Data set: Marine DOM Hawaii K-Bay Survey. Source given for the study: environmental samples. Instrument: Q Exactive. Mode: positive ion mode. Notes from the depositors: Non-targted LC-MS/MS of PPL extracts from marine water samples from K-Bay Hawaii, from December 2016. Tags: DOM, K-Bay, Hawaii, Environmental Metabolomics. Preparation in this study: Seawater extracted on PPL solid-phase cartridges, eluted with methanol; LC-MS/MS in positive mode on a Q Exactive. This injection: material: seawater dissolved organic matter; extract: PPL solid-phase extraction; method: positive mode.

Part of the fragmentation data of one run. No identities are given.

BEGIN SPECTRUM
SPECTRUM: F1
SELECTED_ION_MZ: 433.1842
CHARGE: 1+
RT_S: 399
MZ, Abund
433.1844, 1.000
415.1754, 0.131
399.1781, 0.104
173.0965, 0.107
161.0970, 0.089
157.1014, 0.086
145.1012, 0.098
143.0858, 0.089
121.0651, 0.085
119.0856, 0.105
109.0650, 0.096
107.0856, 0.116
95.0493, 0.098
93.0702, 0.084
END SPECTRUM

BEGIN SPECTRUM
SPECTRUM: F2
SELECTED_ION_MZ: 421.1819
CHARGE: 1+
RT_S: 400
MZ, Abund
421.1865, 1.000
405.1918, 0.143
405.1544, 0.153
403.1713, 0.252
387.1805, 0.157
385.1625, 0.155
359.1861, 0.166
357.1696, 0.158
343.1530, 0.149
341.1749, 0.173
269.1530, 0.164
157.1015, 0.140
105.0698, 0.158
83.0492, 0.163
END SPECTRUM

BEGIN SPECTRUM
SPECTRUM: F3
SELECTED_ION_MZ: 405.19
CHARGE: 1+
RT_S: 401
MZ, Abund
405.1904, 1.000
389.1599, 0.114
388.1807, 0.105
387.1807, 0.132
387.1431, 0.122
341.1748, 0.147
327.1582, 0.123
267.1370, 0.115
119.0857, 0.124
109.0648, 0.134
107.0857, 0.130
105.0699, 0.113
95.0857, 0.117
81.0701, 0.104
END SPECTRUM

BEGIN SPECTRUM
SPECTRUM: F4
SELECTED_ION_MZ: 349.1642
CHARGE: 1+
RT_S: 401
MZ, Abund
349.1628, 1.000
333.1713, 0.179
331.1912, 0.159
331.1551, 0.367
315.1598, 0.171
303.1591, 0.226
287.1643, 0.182
285.1487, 0.208
271.1335, 0.177
257.1537, 0.197
243.1379, 0.228
183.1171, 0.162
159.1170, 0.207
119.0856, 0.180
END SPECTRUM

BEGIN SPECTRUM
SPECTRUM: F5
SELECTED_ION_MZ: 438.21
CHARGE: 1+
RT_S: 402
MZ, Abund
421.1871, 0.750
403.1763, 1.000
385.1623, 0.498
375.1820, 0.493
361.1678, 0.462
357.1707, 0.536
343.1546, 0.538
329.1393, 0.388
315.1610, 0.421
269.1264, 0.461
171.1173, 0.381
127.0756, 0.545
119.0858, 0.381
109.0648, 0.421
END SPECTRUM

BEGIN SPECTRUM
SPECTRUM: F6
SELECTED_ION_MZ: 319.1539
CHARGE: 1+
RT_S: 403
MZ, Abund
319.1530, 1.000
301.1432, 0.277
273.1485, 0.180
259.1318, 0.186
255.1385, 0.173
241.1222, 0.121
185.1326, 0.142
171.1168, 0.154
163.0750, 0.124
157.1010, 0.121
145.1010, 0.124
123.0804, 0.126
119.0855, 0.136
107.0855, 0.125
END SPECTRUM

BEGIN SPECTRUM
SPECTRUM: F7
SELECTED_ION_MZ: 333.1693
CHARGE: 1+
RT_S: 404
MZ, Abund
333.1685, 1.000
315.1947, 0.157
315.1581, 0.324
287.1634, 0.252
273.1480, 0.185
269.1534, 0.195
255.1378, 0.160
227.1430, 0.188
171.1172, 0.152
157.1012, 0.166
145.1010, 0.151
123.0806, 0.157
107.0855, 0.253
95.0855, 0.156
END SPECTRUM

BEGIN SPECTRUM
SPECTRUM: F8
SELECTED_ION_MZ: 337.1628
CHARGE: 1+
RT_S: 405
MZ, Abund
337.1627, 1.000
321.1692, 0.575
319.1536, 0.450
315.1155, 0.318
303.1585, 0.340
301.1426, 0.294
291.1584, 0.297
275.1634, 0.281
273.1486, 0.418
245.1545, 0.287
215.1279, 0.280
171.1169, 0.281
157.1019, 0.279
145.1013, 0.300
END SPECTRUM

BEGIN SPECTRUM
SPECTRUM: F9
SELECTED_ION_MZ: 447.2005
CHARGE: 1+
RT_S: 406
MZ, Abund
429.1920, 1.000
385.1602, 0.539
189.0911, 0.568
177.0913, 0.494
171.1165, 0.526
157.1015, 0.730
149.0597, 0.826
145.1012, 0.532
135.0806, 0.541
133.1012, 0.670
123.0805, 0.576
121.0648, 0.545
119.0856, 0.576
109.0650, 0.779
END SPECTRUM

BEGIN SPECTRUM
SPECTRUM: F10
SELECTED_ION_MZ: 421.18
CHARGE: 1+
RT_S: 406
MZ, Abund
421.1853, 1.000
405.1971, 0.207
403.1731, 0.229
387.1815, 0.170
359.1875, 0.172
359.1478, 0.177
357.1701, 0.147
343.1544, 0.140
241.1225, 0.163
199.1120, 0.170
187.1119, 0.141
145.1011, 0.152
87.0441, 0.170
83.0492, 0.160
END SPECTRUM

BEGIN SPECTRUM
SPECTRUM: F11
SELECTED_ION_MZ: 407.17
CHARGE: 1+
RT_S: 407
MZ, Abund
407.1652, 1.000
391.1754, 0.117
389.1948, 0.081
389.1534, 0.102
373.1624, 0.151
371.1842, 0.082
345.1684, 0.139
343.1517, 0.105
327.1612, 0.098
261.1091, 0.103
201.0899, 0.088
173.0963, 0.108
157.1006, 0.094
119.0851, 0.081
END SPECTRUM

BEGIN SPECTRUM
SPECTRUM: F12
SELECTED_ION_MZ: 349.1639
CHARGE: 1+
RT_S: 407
MZ, Abund
349.1634, 1.000
333.1698, 0.226
331.1904, 0.232
331.1537, 0.392
317.0959, 0.381
313.1428, 0.194
303.1589, 0.226
285.1514, 0.227
285.1235, 0.213
271.1326, 0.195
257.1537, 0.215
243.1374, 0.262
145.1013, 0.186
133.1012, 0.177
END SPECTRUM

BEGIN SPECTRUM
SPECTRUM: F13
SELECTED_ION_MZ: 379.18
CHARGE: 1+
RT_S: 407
MZ, Abund
379.1764, 1.000
363.1805, 0.531
361.1650, 0.299
345.1719, 0.472
317.1743, 0.323
315.1586, 0.285
301.1427, 0.283
299.1631, 0.219
255.1371, 0.221
199.1120, 0.223
171.1172, 0.229
135.0805, 0.223
121.1014, 0.234
111.0441, 0.254
END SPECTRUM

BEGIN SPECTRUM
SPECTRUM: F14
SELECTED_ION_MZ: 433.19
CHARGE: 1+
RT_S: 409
MZ, Abund
433.1852, 1.000
415.1747, 0.154
353.1736, 0.137
215.1082, 0.127
199.1117, 0.169
171.1167, 0.125
157.1016, 0.138
149.0965, 0.136
135.0807, 0.141
133.1013, 0.139
121.0650, 0.128
107.0858, 0.128
95.0855, 0.129
81.0701, 0.130
END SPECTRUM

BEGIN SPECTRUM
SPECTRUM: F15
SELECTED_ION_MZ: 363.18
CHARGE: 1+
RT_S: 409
MZ, Abund
363.1796, 1.000
347.1845, 0.273
347.1488, 0.273
346.1686, 0.220
345.1702, 0.453
329.1750, 0.275
327.1589, 0.257
317.1749, 0.274
299.1632, 0.364
285.1483, 0.253
257.1527, 0.241
171.1171, 0.229
159.1164, 0.230
107.0858, 0.229
END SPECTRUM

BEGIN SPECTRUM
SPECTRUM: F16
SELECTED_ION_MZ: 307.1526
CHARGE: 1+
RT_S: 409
MZ, Abund
307.1521, 1.000
289.1794, 0.255
289.1436, 0.326
261.1488, 0.218
243.1373, 0.229
229.1222, 0.230
201.1274, 0.241
173.0961, 0.253
159.1173, 0.294
145.1013, 0.231
133.1012, 0.231
121.1017, 0.236
109.0648, 0.223
107.0857, 0.217
END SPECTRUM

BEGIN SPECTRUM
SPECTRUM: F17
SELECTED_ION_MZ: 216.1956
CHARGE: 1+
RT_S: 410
MZ, Abund
198.1852, 0.245
181.1588, 0.462
170.1179, 0.252
163.1483, 1.000
128.1070, 0.238
125.0961, 0.193
121.1012, 0.274
107.0855, 0.329
97.1013, 0.455
97.0649, 0.198
95.0856, 0.187
86.0965, 0.197
83.0858, 0.527
81.0701, 0.388
END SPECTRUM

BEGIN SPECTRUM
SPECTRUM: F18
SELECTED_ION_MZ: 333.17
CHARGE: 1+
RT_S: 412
MZ, Abund
333.1684, 1.000
315.1584, 0.338
287.1641, 0.216
269.1534, 0.175
255.1384, 0.163
241.1229, 0.154
227.1438, 0.147
183.1168, 0.164
171.1168, 0.154
157.1015, 0.166
137.0961, 0.142
119.0858, 0.148
107.0857, 0.198
81.0701, 0.156
END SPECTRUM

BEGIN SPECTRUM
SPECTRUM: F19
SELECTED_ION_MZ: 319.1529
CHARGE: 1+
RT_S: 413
MZ, Abund
319.1533, 1.000
301.1429, 0.435
273.1488, 0.267
255.1393, 0.198
241.1224, 0.157
220.1335, 0.201
213.1288, 0.216
199.1121, 0.166
185.1326, 0.155
173.0969, 0.170
171.1169, 0.177
159.1168, 0.157
157.1013, 0.175
145.1010, 0.161
END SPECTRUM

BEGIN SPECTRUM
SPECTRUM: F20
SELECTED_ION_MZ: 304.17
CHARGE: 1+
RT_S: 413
MZ, Abund
287.1642, 1.000
259.1668, 0.713
259.1351, 0.606
245.1538, 0.613
241.1243, 0.474
227.1446, 0.623
213.1275, 0.451
199.1119, 0.464
189.0915, 0.557
171.1172, 0.522
157.1017, 0.583
131.0857, 0.491
119.0859, 0.499
101.0601, 0.477
END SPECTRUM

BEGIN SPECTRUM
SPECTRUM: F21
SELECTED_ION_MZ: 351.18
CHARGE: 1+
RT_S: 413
MZ, Abund
351.1790, 1.000
335.1485, 0.713
333.1696, 0.512
317.1747, 0.400
317.1385, 0.493
289.1425, 0.433
287.1639, 0.371
229.1217, 0.371
171.1160, 0.340
159.1170, 0.422
145.1017, 0.364
119.0858, 0.353
107.0858, 0.385
101.0598, 0.350
END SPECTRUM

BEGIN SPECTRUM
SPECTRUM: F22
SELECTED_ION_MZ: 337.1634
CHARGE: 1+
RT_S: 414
MZ, Abund
337.1628, 1.000
321.1696, 0.659
320.1559, 0.309
319.1536, 0.587
315.1154, 0.394
303.1583, 0.430
301.1430, 0.343
291.1591, 0.323
275.1639, 0.408
273.1483, 0.462
259.1337, 0.344
159.1172, 0.301
119.0855, 0.348
107.0854, 0.324
END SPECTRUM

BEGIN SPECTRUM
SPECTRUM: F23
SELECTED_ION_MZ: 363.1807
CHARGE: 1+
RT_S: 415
MZ, Abund
363.1801, 1.000
347.1825, 0.247
347.1497, 0.276
345.1702, 0.375
329.1751, 0.178
327.1594, 0.193
317.1750, 0.189
299.1640, 0.300
285.1484, 0.225
271.1681, 0.181
257.1544, 0.206
179.1069, 0.192
175.1120, 0.160
107.0858, 0.184
END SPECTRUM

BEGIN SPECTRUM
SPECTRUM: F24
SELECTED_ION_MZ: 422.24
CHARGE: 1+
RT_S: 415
MZ, Abund
405.1958, 0.937
387.1817, 0.917
359.1861, 0.794
341.1746, 0.706
253.1217, 0.607
170.1185, 0.816
161.0959, 0.656
157.1014, 0.615
155.0709, 0.701
119.0856, 0.674
109.0649, 0.699
95.0857, 0.606
83.0493, 1.000
81.0702, 0.690
END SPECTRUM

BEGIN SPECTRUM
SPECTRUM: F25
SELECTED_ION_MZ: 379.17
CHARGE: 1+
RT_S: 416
MZ, Abund
379.1736, 1.000
363.1807, 0.462
363.1415, 0.210
361.1644, 0.312
345.1698, 0.396
343.1536, 0.194
333.1693, 0.188
327.1610, 0.215
317.1741, 0.317
315.1589, 0.251
299.1638, 0.346
241.1226, 0.207
157.1014, 0.270
119.0857, 0.244
END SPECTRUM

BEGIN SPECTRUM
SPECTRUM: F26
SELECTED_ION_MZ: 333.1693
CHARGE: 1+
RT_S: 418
MZ, Abund
333.1676, 1.000
315.1582, 0.255
301.1445, 0.232
287.1639, 0.217
273.1490, 0.129
269.1535, 0.231
255.1381, 0.160
171.1171, 0.166
157.1014, 0.164
145.1012, 0.141
133.1013, 0.134
119.0856, 0.154
107.0859, 0.175
95.0856, 0.137
END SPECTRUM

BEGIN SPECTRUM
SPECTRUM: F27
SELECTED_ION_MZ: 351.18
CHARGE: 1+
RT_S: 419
MZ, Abund
351.1792, 0.513
335.1853, 0.169
335.1483, 0.331
333.1695, 0.245
317.1377, 0.199
289.1435, 0.270
273.1481, 0.172
227.1431, 0.168
187.1115, 0.169
185.1333, 0.172
171.1169, 0.192
147.0805, 0.189
107.0855, 0.199
101.0598, 1.000
END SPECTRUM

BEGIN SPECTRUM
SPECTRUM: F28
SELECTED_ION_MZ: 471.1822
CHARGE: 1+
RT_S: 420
MZ, Abund
471.1837, 1.000
386.1504, 0.029
385.1472, 0.161
368.1399, 0.033
367.1365, 0.188
300.1129, 0.045
299.1095, 0.266
282.1025, 0.078
281.0992, 0.433
228.1595, 0.027
214.0767, 0.019
213.0735, 0.177
196.0666, 0.026
195.0629, 0.278
END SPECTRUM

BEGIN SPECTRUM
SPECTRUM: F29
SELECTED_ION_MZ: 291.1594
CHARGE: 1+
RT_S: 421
MZ, Abund
291.1576, 1.000
273.1488, 0.343
245.1519, 0.320
231.1374, 0.327
217.1227, 0.186
213.1268, 0.198
187.1117, 0.219
185.1325, 0.246
171.1171, 0.243
165.0913, 0.210
157.1013, 0.214
145.1012, 0.211
119.0853, 0.255
107.0854, 0.182
END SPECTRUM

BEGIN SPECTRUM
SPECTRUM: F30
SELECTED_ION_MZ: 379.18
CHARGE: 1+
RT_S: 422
MZ, Abund
363.1805, 1.000
361.1641, 0.501
345.1698, 0.983
343.1543, 0.449
317.1746, 0.501
315.1583, 0.421
301.1427, 0.464
299.1619, 0.559
271.1692, 0.406
257.1534, 0.395
255.1381, 0.470
185.1322, 0.452
171.1168, 0.402
109.0651, 0.478
END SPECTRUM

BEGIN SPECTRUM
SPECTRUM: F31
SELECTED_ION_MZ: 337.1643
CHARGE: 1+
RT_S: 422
MZ, Abund
337.1624, 1.000
321.1682, 0.547
320.1558, 0.512
319.1534, 0.522
315.1148, 0.302
303.1578, 0.566
302.1463, 0.360
291.1587, 0.353
275.1638, 0.372
273.1478, 0.281
259.1337, 0.296
257.1531, 0.292
235.1329, 0.410
185.1320, 0.278
END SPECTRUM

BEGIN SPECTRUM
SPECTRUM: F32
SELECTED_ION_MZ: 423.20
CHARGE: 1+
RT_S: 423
MZ, Abund
423.2024, 1.000
407.1681, 0.326
389.1973, 0.394
389.1529, 0.566
383.1476, 0.344
378.2811, 0.490
361.1636, 0.349
299.1635, 0.337
285.1476, 0.328
241.1225, 0.326
157.1013, 0.359
123.0802, 0.345
121.1012, 0.333
119.0857, 0.415
END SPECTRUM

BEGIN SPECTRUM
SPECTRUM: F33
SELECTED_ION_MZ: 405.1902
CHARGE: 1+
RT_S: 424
MZ, Abund
405.1895, 1.000
387.1796, 0.191
360.1856, 0.114
343.1915, 0.146
341.1751, 0.119
327.1586, 0.158
179.1066, 0.159
171.1171, 0.116
145.1012, 0.154
135.0801, 0.124
133.1010, 0.116
123.0804, 0.116
109.1013, 0.112
109.0649, 0.127
END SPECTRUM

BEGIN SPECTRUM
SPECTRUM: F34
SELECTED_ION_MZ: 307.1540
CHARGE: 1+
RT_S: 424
MZ, Abund
307.1521, 1.000
289.1793, 0.323
289.1429, 0.277
261.1491, 0.239
231.1380, 0.195
191.1070, 0.204
189.1271, 0.208
187.1121, 0.229
173.0959, 0.215
159.1171, 0.215
151.0757, 0.380
145.1013, 0.203
119.0856, 0.222
107.0856, 0.260
END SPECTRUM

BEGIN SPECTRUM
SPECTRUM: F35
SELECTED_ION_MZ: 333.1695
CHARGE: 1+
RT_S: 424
MZ, Abund
333.1683, 1.000
315.1589, 0.311
287.1637, 0.295
269.1532, 0.214
255.1387, 0.166
227.1437, 0.198
213.1273, 0.159
171.1165, 0.194
157.1013, 0.183
135.0803, 0.170
121.1011, 0.172
119.0854, 0.158
107.0857, 0.215
95.0855, 0.173
END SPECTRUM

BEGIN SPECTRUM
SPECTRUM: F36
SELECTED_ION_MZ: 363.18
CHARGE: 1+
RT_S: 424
MZ, Abund
363.1791, 1.000
347.1877, 0.220
347.1470, 0.209
345.1695, 0.313
327.1576, 0.234
317.1748, 0.202
299.1637, 0.238
285.1480, 0.188
179.1067, 0.385
168.0656, 0.492
161.0960, 0.203
133.1014, 0.185
107.0855, 0.272
93.0700, 0.188
END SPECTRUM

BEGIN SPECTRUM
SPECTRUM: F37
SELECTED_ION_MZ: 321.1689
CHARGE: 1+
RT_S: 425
MZ, Abund
321.1679, 0.858
303.1579, 0.293
275.1637, 0.196
257.1529, 0.169
243.1380, 0.136
187.0964, 0.138
169.0861, 0.166
159.1172, 0.133
157.1013, 0.130
119.0702, 0.340
115.0754, 0.740
101.0598, 1.000
87.0442, 0.463
83.0493, 0.607
END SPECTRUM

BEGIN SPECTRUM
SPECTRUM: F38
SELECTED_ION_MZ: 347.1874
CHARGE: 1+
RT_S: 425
MZ, Abund
347.1852, 1.000
329.1748, 0.299
311.1639, 0.168
301.1798, 0.194
283.1699, 0.185
283.1075, 0.155
199.1121, 0.165
173.0966, 0.143
145.1015, 0.168
135.0805, 0.145
133.1012, 0.191
119.0857, 0.182
107.0855, 0.187
105.0699, 0.150
END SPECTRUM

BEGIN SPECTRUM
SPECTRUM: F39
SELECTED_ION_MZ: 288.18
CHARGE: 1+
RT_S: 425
MZ, Abund
271.1686, 0.481
271.1345, 0.431
271.1056, 0.431
270.2217, 0.936
243.1377, 0.694
231.1383, 0.666
229.1221, 0.472
213.1280, 0.438
187.1116, 0.415
183.1166, 0.419
125.0003, 0.516
109.0652, 0.471
98.9844, 0.557
90.9768, 1.000
END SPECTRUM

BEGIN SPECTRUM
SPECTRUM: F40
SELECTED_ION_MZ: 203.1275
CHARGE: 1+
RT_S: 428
MZ, Abund
203.1278, 0.255
157.1013, 0.064
153.0910, 0.152
148.0567, 0.090
139.0516, 0.112
135.0805, 0.200
126.0994, 0.091
125.0962, 1.000
107.0856, 0.288
98.1045, 0.069
97.1013, 0.771
93.0699, 0.081
83.0857, 0.237
79.0545, 0.075
END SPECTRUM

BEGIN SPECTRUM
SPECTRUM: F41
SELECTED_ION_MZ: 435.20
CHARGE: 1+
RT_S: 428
MZ, Abund
435.2056, 1.000
417.1911, 0.195
401.1973, 0.172
401.1570, 0.155
355.1911, 0.146
307.2387, 0.248
241.1228, 0.146
177.0909, 0.145
173.0957, 0.152
161.0963, 0.145
135.0803, 0.151
131.0855, 0.150
111.0440, 0.157
107.0855, 0.185
END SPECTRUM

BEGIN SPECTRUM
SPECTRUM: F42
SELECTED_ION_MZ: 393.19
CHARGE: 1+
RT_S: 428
MZ, Abund
377.1589, 0.953
376.1814, 0.753
375.1797, 1.000
359.1891, 0.940
331.1900, 0.708
331.1534, 0.819
315.1581, 0.732
269.1544, 0.897
161.0964, 0.719
157.1011, 0.773
133.1010, 0.803
119.0855, 0.733
109.0647, 0.709
107.0854, 0.774
END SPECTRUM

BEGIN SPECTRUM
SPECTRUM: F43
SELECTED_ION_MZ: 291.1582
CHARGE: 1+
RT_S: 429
MZ, Abund
291.1580, 1.000
273.1482, 0.276
245.1537, 0.230
231.1374, 0.289
203.1059, 0.172
187.1120, 0.218
185.1321, 0.214
173.0959, 0.198
171.1169, 0.191
159.1170, 0.186
157.1016, 0.185
145.1012, 0.180
133.1014, 0.186
119.0855, 0.187
END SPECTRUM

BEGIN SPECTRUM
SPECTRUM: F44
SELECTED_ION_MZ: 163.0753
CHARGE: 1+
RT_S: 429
MZ, Abund
163.0755, 0.328
145.0649, 0.097
139.9821, 0.050
117.0699, 0.054
116.9661, 0.022
106.0369, 0.094
105.0336, 1.000
100.0244, 0.024
95.0492, 0.035
END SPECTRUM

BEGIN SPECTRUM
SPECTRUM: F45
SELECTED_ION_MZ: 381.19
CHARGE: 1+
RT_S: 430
MZ, Abund
381.1935, 1.000
365.1996, 0.596
365.1577, 0.608
347.1856, 0.978
347.1551, 0.817
329.1743, 0.797
319.1534, 0.696
305.1379, 0.504
301.1797, 0.530
119.0857, 0.510
115.0756, 0.975
101.0598, 0.880
97.0647, 0.521
81.0700, 0.508
END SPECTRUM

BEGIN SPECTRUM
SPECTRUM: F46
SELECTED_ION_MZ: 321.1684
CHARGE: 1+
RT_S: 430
MZ, Abund
321.1678, 1.000
305.1733, 0.138
305.1372, 0.145
304.1583, 0.156
303.1573, 0.665
285.1475, 0.133
275.1639, 0.139
259.1679, 0.151
257.1534, 0.165
201.1271, 0.145
201.0913, 0.144
173.0967, 0.144
171.1170, 0.135
107.0858, 0.147
END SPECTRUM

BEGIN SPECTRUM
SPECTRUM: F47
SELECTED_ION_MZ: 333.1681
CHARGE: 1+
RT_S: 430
MZ, Abund
333.1682, 1.000
315.1938, 0.126
315.1586, 0.253
301.1430, 0.134
287.1633, 0.165
269.1527, 0.155
241.1591, 0.133
241.1238, 0.135
189.0908, 0.127
137.0598, 0.127
119.0859, 0.150
115.0754, 0.126
107.0857, 0.146
105.0700, 0.150
END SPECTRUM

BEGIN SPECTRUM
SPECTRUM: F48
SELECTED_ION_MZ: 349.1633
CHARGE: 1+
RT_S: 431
MZ, Abund
349.1631, 1.000
333.1688, 0.276
331.1909, 0.175
331.1535, 0.255
315.1591, 0.183
303.1588, 0.166
285.1480, 0.152
257.1539, 0.183
243.1373, 0.215
229.1222, 0.183
197.1318, 0.147
171.1167, 0.181
145.1013, 0.145
107.0853, 0.180
END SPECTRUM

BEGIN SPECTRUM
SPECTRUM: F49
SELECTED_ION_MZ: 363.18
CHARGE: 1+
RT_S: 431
MZ, Abund
363.1792, 1.000
347.1834, 0.221
347.1540, 0.196
345.1699, 0.306
329.1754, 0.199
327.1568, 0.180
317.1745, 0.184
299.1637, 0.233
257.1534, 0.213
197.1334, 0.189
179.1072, 0.183
111.0443, 0.182
107.0857, 0.185
87.0441, 0.228
END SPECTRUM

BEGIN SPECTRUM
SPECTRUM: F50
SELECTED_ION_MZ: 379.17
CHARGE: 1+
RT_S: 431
MZ, Abund
379.1739, 1.000
363.1804, 0.636
361.1638, 0.361
345.1694, 0.522
333.1703, 0.263
327.1573, 0.266
317.1747, 0.408
303.1599, 0.242
299.1619, 0.272
287.0847, 0.337
285.1479, 0.366
255.1378, 0.256
145.1013, 0.245
107.0856, 0.259
END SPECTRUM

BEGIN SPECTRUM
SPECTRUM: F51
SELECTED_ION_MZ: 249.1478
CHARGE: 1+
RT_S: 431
MZ, Abund
249.1494, 0.993
232.2067, 0.128
231.1376, 0.175
226.9554, 0.118
203.1435, 0.157
189.1267, 0.178
189.0914, 0.148
175.1116, 0.173
157.1011, 0.125
147.0808, 0.118
133.1007, 0.121
118.0656, 0.157
107.0857, 0.115
105.0699, 1.000
END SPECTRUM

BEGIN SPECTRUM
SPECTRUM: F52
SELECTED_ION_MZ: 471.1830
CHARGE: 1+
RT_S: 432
MZ, Abund
471.1834, 1.000
386.1502, 0.039
385.1469, 0.162
368.1397, 0.046
367.1364, 0.200
300.1125, 0.042
299.1094, 0.272
282.1023, 0.083
281.0990, 0.478
214.0765, 0.024
213.0734, 0.203
196.0657, 0.027
195.0628, 0.297
127.0366, 0.019
END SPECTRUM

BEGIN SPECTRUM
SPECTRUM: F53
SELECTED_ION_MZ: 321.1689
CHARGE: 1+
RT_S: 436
MZ, Abund
321.1678, 1.000
305.1738, 0.210
304.1597, 0.168
303.1575, 0.532
275.1638, 0.178
257.1529, 0.235
243.1384, 0.198
229.1220, 0.149
187.1116, 0.151
171.1167, 0.147
145.1013, 0.155
119.0854, 0.146
107.0854, 0.166
95.0858, 0.154
END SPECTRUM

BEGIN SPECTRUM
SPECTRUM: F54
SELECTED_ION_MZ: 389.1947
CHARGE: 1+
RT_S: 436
MZ, Abund
389.1952, 1.000
371.1861, 0.190
371.1493, 0.155
199.1114, 0.155
169.1013, 0.166
135.0804, 0.183
133.1012, 0.164
119.0856, 0.156
107.0855, 0.235
95.0856, 0.156
95.0490, 0.206
93.0699, 0.178
83.0492, 0.169
81.0701, 0.211
END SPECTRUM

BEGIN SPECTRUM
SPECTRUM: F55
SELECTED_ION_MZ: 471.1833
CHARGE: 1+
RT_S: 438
MZ, Abund
471.1825, 1.000
454.1946, 0.083
449.0542, 0.125
447.3450, 0.044
385.1477, 0.154
368.1406, 0.042
367.1347, 0.157
300.1125, 0.047
299.1091, 0.250
282.1009, 0.076
281.0988, 0.425
213.0731, 0.152
196.0654, 0.038
195.0629, 0.277
END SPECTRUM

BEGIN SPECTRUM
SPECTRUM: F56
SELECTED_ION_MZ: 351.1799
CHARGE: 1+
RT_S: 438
MZ, Abund
351.1782, 1.000
335.1478, 0.464
333.1686, 0.448
317.1746, 0.420
317.1380, 0.325
289.1433, 0.376
259.1326, 0.300
229.1228, 0.359
171.1170, 0.390
161.0962, 0.314
145.1014, 0.318
121.1012, 0.315
107.0855, 0.367
99.0441, 0.303
END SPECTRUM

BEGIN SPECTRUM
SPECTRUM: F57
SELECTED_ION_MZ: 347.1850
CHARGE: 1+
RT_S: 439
MZ, Abund
347.1851, 1.000
329.1753, 0.328
301.1796, 0.229
283.1688, 0.187
269.1529, 0.129
243.1378, 0.131
241.1583, 0.140
241.1222, 0.132
201.0913, 0.142
183.1172, 0.136
161.0965, 0.138
159.0808, 0.142
157.1014, 0.154
107.0857, 0.180
END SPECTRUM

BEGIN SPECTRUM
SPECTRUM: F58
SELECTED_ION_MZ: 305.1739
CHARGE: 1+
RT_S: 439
MZ, Abund
305.1732, 1.000
287.1637, 0.392
263.1639, 0.395
259.1700, 0.297
229.1237, 0.292
219.1745, 0.254
201.1269, 0.282
199.1118, 0.231
171.1167, 0.232
159.1165, 0.248
157.1012, 0.239
133.1011, 0.286
109.0648, 0.229
107.0854, 0.232
END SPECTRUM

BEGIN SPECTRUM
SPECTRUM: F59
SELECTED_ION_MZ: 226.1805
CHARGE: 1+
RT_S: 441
MZ, Abund
226.1812, 1.000
209.1683, 0.151
209.1540, 0.302
181.1593, 0.135
180.1747, 0.741
163.1483, 0.345
121.1012, 0.249
107.0855, 0.273
100.1121, 0.921
97.1013, 0.181
95.0856, 0.282
93.0700, 0.184
83.0857, 0.310
81.0701, 0.342
END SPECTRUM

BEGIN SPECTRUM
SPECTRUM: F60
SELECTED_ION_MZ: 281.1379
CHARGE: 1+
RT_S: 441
MZ, Abund
281.1370, 1.000
265.1423, 0.326
250.1442, 0.289
247.1326, 0.273
235.1326, 0.247
203.1069, 0.254
175.1121, 0.293
161.0964, 0.302
139.0756, 0.269
133.1011, 0.247
119.0856, 0.258
107.0857, 0.250
105.0700, 0.303
93.0699, 0.248
END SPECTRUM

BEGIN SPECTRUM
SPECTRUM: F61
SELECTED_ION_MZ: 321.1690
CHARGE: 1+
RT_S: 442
MZ, Abund
321.1695, 1.000
305.1379, 0.417
303.1587, 0.447
285.1481, 0.222
275.1643, 0.217
261.1501, 0.206
257.1532, 0.270
243.1382, 0.187
201.1276, 0.180
159.1169, 0.193
121.1012, 0.202
119.0856, 0.203
107.0856, 0.199
95.0854, 0.230
END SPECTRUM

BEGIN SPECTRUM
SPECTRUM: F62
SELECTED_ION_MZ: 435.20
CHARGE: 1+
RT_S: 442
MZ, Abund
435.2038, 1.000
419.1678, 0.237
401.1966, 0.275
371.1869, 0.195
209.1325, 0.184
199.1121, 0.184
187.1112, 0.181
173.0963, 0.186
159.1170, 0.193
119.0857, 0.207
111.0807, 0.190
107.0858, 0.247
95.0857, 0.206
81.0701, 0.221
END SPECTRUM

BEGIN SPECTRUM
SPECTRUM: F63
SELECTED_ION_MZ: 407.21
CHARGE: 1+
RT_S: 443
MZ, Abund
407.2061, 1.000
391.1738, 0.383
390.1964, 0.221
389.1959, 0.233
373.1635, 0.244
345.1691, 0.276
331.1538, 0.254
327.1591, 0.210
121.1012, 0.216
119.0855, 0.276
109.1012, 0.214
107.0857, 0.292
93.0700, 0.223
83.0494, 0.245
END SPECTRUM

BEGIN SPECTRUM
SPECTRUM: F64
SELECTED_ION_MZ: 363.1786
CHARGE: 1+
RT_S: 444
MZ, Abund
363.1791, 1.000
347.1839, 0.243
347.1515, 0.250
346.1695, 0.184
345.1697, 0.264
329.1753, 0.267
317.1750, 0.179
299.1640, 0.243
285.1475, 0.272
257.1536, 0.194
185.1326, 0.186
171.1172, 0.184
161.0956, 0.198
95.0856, 0.184
END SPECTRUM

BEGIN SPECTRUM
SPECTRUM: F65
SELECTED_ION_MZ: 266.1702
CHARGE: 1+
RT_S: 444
MZ, Abund
266.1720, 1.000
249.1481, 0.042
235.1324, 0.032
231.1376, 0.025
221.1541, 0.022
217.1226, 0.023
189.1271, 0.018
161.0961, 0.021
147.0804, 0.019
137.0598, 0.019
133.1012, 0.020
119.0853, 0.021
107.0856, 0.018
95.0856, 0.021
END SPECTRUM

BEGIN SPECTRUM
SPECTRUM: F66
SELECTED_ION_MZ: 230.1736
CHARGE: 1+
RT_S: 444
MZ, Abund
199.1519, 0.147
198.1488, 1.000
180.1383, 0.047
170.1540, 0.072
163.1118, 0.072
153.1275, 0.221
152.1435, 0.153
136.1202, 0.052
135.1168, 0.354
107.0856, 0.079
97.0636, 0.068
95.0843, 0.047
93.0686, 0.060
81.0688, 0.045
END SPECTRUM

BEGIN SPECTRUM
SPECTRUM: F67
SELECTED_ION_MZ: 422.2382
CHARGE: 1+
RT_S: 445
MZ, Abund
405.1937, 1.000
404.2918, 0.760
394.3059, 0.963
387.1792, 0.954
377.2828, 0.502
376.2962, 0.664
345.1696, 0.480
341.1761, 0.544
327.1585, 0.522
155.0704, 0.807
121.1012, 0.565
107.0855, 0.525
101.0599, 0.579
87.0443, 0.665
END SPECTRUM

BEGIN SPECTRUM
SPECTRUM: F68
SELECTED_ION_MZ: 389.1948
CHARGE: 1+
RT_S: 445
MZ, Abund
389.1953, 1.000
371.1867, 0.185
345.1692, 0.117
343.1894, 0.136
325.1795, 0.118
173.0962, 0.121
161.0959, 0.111
149.0966, 0.119
145.1010, 0.119
135.0804, 0.119
133.1012, 0.114
121.1012, 0.127
109.0648, 0.160
107.0855, 0.110
END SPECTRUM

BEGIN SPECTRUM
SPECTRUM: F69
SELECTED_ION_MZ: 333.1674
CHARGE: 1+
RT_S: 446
MZ, Abund
333.1680, 1.000
316.1585, 0.184
315.1956, 0.261
315.1577, 0.336
287.1639, 0.290
269.1537, 0.246
255.1384, 0.215
173.1324, 0.187
171.1167, 0.179
157.1013, 0.167
145.1014, 0.171
119.0855, 0.222
107.0858, 0.220
93.0699, 0.160
END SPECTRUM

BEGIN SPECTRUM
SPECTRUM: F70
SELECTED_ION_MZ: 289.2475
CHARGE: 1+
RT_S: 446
MZ, Abund
245.1543, 0.039
244.1912, 0.062
227.1837, 0.195
226.9632, 0.147
226.1804, 1.000
224.9660, 0.242
189.0905, 0.042
180.1749, 0.106
163.1485, 0.059
162.9735, 0.276
160.9767, 0.156
124.9999, 0.373
98.9843, 0.526
81.0701, 0.047
END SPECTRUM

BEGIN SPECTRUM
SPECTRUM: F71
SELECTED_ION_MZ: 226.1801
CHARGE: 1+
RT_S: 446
MZ, Abund
226.1800, 1.000
209.1669, 0.109
208.1696, 0.151
181.1780, 0.106
180.1747, 0.621
163.1483, 0.269
121.1012, 0.162
107.0855, 0.187
100.1121, 0.415
97.1012, 0.135
95.0856, 0.211
93.0700, 0.114
83.0857, 0.229
81.0701, 0.240
END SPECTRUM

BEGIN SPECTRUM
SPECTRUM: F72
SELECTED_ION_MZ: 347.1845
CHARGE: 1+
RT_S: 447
MZ, Abund
347.1848, 1.000
329.1747, 0.336
301.1792, 0.155
283.1689, 0.170
269.1537, 0.209
227.1434, 0.152
213.1277, 0.153
171.1168, 0.145
168.0654, 0.181
157.1014, 0.179
133.1013, 0.174
119.0857, 0.174
107.0855, 0.170
93.0701, 0.154
END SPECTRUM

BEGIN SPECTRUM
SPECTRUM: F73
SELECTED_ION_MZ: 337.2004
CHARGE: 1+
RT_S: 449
MZ, Abund
337.2006, 1.000
321.1693, 0.131
305.1742, 0.100
303.1576, 0.109
275.1635, 0.090
236.1362, 0.198
235.1329, 0.938
217.1226, 0.113
207.1382, 0.176
189.1274, 0.154
175.1119, 0.095
151.0754, 0.327
129.0545, 0.104
97.0285, 0.385
END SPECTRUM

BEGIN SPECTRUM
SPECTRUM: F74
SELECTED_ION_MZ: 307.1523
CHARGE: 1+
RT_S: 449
MZ, Abund
307.1515, 1.000
289.1790, 0.476
289.1427, 0.419
247.1332, 0.363
229.1223, 0.256
187.1129, 0.291
173.1324, 0.304
173.0963, 0.293
173.0808, 0.293
145.1014, 0.291
133.1011, 0.269
107.0854, 0.288
99.0441, 0.615
81.0701, 0.307
END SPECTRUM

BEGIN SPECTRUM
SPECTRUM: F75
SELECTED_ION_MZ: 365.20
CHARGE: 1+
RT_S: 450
MZ, Abund
365.1946, 1.000
349.1644, 0.671
347.1856, 0.310
331.1528, 0.369
329.1746, 0.307
303.1583, 0.452
289.1425, 0.297
287.1637, 0.282
285.1478, 0.260
229.1227, 0.265
171.1170, 0.254
121.1011, 0.251
119.0856, 0.263
107.0855, 0.345
END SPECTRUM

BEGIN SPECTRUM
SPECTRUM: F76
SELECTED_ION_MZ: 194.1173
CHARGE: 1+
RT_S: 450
MZ, Abund
194.1174, 1.000
177.1270, 0.031
177.0910, 0.025
163.0393, 0.036
149.0963, 0.036
136.0474, 0.063
135.1169, 0.050
135.0802, 0.053
135.0440, 0.593
121.1012, 0.050
121.0651, 0.026
107.0856, 0.049
107.0491, 0.047
93.0700, 0.034
END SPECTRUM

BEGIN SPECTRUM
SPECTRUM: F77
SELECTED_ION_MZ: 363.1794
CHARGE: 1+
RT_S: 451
MZ, Abund
363.1787, 1.000
347.1867, 0.249
345.1694, 0.323
329.1746, 0.202
327.1584, 0.178
323.0793, 0.358
317.1750, 0.193
295.0843, 0.190
285.1476, 0.249
283.1691, 0.192
197.0121, 0.420
171.1168, 0.182
107.0855, 0.194
95.0856, 0.183
END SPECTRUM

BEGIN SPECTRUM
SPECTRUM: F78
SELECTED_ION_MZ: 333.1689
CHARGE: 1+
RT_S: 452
MZ, Abund
333.1678, 1.000
315.1946, 0.182
315.1592, 0.202
287.1638, 0.181
269.1543, 0.177
185.1326, 0.191
172.1333, 0.175
171.1173, 0.253
145.1011, 0.217
133.1011, 0.165
121.1013, 0.171
119.0856, 0.220
107.0854, 0.227
91.0542, 0.223
END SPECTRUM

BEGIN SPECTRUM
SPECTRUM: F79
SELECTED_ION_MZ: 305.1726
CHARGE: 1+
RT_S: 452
MZ, Abund
305.1732, 1.000
288.2316, 0.187
287.1635, 0.397
259.1691, 0.200
259.1326, 0.197
245.1543, 0.231
221.1165, 0.171
203.1069, 0.191
189.0911, 0.348
161.0958, 0.233
159.1169, 0.181
157.1016, 0.201
133.1013, 0.289
119.0852, 0.224
END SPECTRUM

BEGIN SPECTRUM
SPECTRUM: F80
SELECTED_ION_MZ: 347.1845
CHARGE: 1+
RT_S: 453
MZ, Abund
347.1849, 1.000
330.1747, 0.214
329.1747, 0.345
329.1382, 0.187
311.1627, 0.193
301.1794, 0.210
283.1692, 0.281
269.1532, 0.205
241.1590, 0.184
159.1168, 0.183
125.0598, 0.289
109.1012, 0.227
107.0857, 0.275
81.0700, 0.181
END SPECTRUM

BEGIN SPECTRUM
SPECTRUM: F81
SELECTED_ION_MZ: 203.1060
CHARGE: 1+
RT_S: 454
MZ, Abund
203.1065, 1.000
186.0998, 0.101
185.0961, 0.559
175.1118, 0.041
163.0754, 0.070
161.0964, 0.098
159.1164, 0.027
157.1011, 0.045
143.0854, 0.039
139.9819, 0.053
121.0285, 0.037
105.0698, 0.037
97.1012, 0.027
91.0543, 0.029
END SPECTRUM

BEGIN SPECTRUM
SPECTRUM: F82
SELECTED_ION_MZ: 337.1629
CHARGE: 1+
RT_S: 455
MZ, Abund
337.1627, 1.000
321.1691, 0.437
319.1533, 0.309
315.1166, 0.300
303.1588, 0.344
275.1647, 0.245
259.1333, 0.241
235.1321, 0.355
173.0962, 0.279
161.0961, 0.251
157.1012, 0.263
151.0754, 0.271
145.1011, 0.247
119.0856, 0.251
END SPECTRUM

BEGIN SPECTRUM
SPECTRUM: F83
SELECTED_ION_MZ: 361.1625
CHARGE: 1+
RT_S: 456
MZ, Abund
361.1628, 1.000
345.1703, 0.143
343.1527, 0.117
315.1586, 0.120
255.1376, 0.117
197.1324, 0.112
171.1165, 0.133
163.1116, 0.151
145.1016, 0.107
121.1013, 0.158
119.0851, 0.149
107.0855, 0.138
105.0699, 0.126
81.0702, 0.131
END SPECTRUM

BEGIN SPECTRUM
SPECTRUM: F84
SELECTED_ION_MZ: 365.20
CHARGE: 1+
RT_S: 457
MZ, Abund
365.1953, 1.000
349.1640, 0.497
347.1855, 0.383
343.1116, 0.318
331.1532, 0.423
303.1580, 0.374
287.1643, 0.344
285.1480, 0.366
271.1326, 0.319
245.1173, 0.309
243.1384, 0.381
171.1163, 0.337
119.0854, 0.309
95.0858, 0.371
END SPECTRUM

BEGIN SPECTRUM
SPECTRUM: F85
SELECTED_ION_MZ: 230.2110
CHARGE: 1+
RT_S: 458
MZ, Abund
212.2010, 0.314
195.1745, 0.552
177.1639, 1.000
135.1167, 0.359
125.0960, 0.243
121.1012, 0.604
109.1012, 0.259
107.0856, 0.275
97.1013, 0.547
97.0650, 0.245
95.0856, 0.572
93.0699, 0.232
83.0857, 0.451
81.0701, 0.366
END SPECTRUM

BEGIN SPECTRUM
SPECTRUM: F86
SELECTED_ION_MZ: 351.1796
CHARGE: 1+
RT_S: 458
MZ, Abund
351.1789, 1.000
335.1853, 0.482
335.1481, 0.343
333.1688, 0.348
317.1743, 0.435
315.1573, 0.281
289.1797, 0.284
287.1634, 0.322
245.1543, 0.330
233.1170, 0.282
157.1015, 0.312
147.1168, 0.301
109.0648, 0.277
95.0855, 0.298
END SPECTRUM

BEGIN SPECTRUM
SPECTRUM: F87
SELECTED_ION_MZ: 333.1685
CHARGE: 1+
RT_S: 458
MZ, Abund
333.1677, 1.000
315.1951, 0.241
315.1591, 0.272
287.1633, 0.242
255.1376, 0.210
213.1275, 0.160
173.0964, 0.149
157.1009, 0.166
145.1018, 0.189
119.0855, 0.181
109.1012, 0.173
107.0854, 0.229
95.0855, 0.167
81.0701, 0.150
END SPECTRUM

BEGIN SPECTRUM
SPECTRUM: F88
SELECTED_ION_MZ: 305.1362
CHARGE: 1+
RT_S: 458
MZ, Abund
305.1360, 1.000
287.1635, 0.783
287.1270, 0.356
227.1433, 0.343
213.0909, 0.422
171.1167, 0.387
159.1168, 0.342
157.1012, 0.412
133.1011, 0.371
123.0804, 0.389
119.0853, 0.334
107.0855, 0.339
95.0856, 0.468
81.0702, 0.388
END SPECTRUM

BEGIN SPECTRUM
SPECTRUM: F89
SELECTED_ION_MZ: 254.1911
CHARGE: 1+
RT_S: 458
MZ, Abund
254.1904, 1.000
237.1486, 0.015
214.1203, 0.146
210.1274, 0.008
198.1124, 0.047
198.0822, 0.015
181.0860, 0.046
167.1434, 0.011
163.1117, 0.007
153.0910, 0.009
135.0802, 0.008
125.0233, 0.007
107.0855, 0.007
81.0700, 0.008
END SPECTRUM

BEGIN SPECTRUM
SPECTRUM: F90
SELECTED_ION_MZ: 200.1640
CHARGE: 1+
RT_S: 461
MZ, Abund
183.1380, 0.181
165.1275, 0.397
147.1169, 0.561
146.9614, 0.154
128.9507, 0.189
123.1168, 0.175
121.1013, 0.117
119.0856, 0.146
105.0699, 0.138
97.0649, 0.093
95.0856, 1.000
91.0543, 0.107
85.0650, 0.514
81.0701, 0.974
END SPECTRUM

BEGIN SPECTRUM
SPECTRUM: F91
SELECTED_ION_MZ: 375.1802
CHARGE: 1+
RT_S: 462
MZ, Abund
375.1783, 1.000
357.1693, 0.160
329.1762, 0.119
269.1536, 0.126
257.0930, 0.183
159.1168, 0.109
157.1015, 0.141
149.0961, 0.109
143.0858, 0.121
135.0802, 0.141
131.0855, 0.117
95.0857, 0.113
95.0491, 0.106
93.0700, 0.110
END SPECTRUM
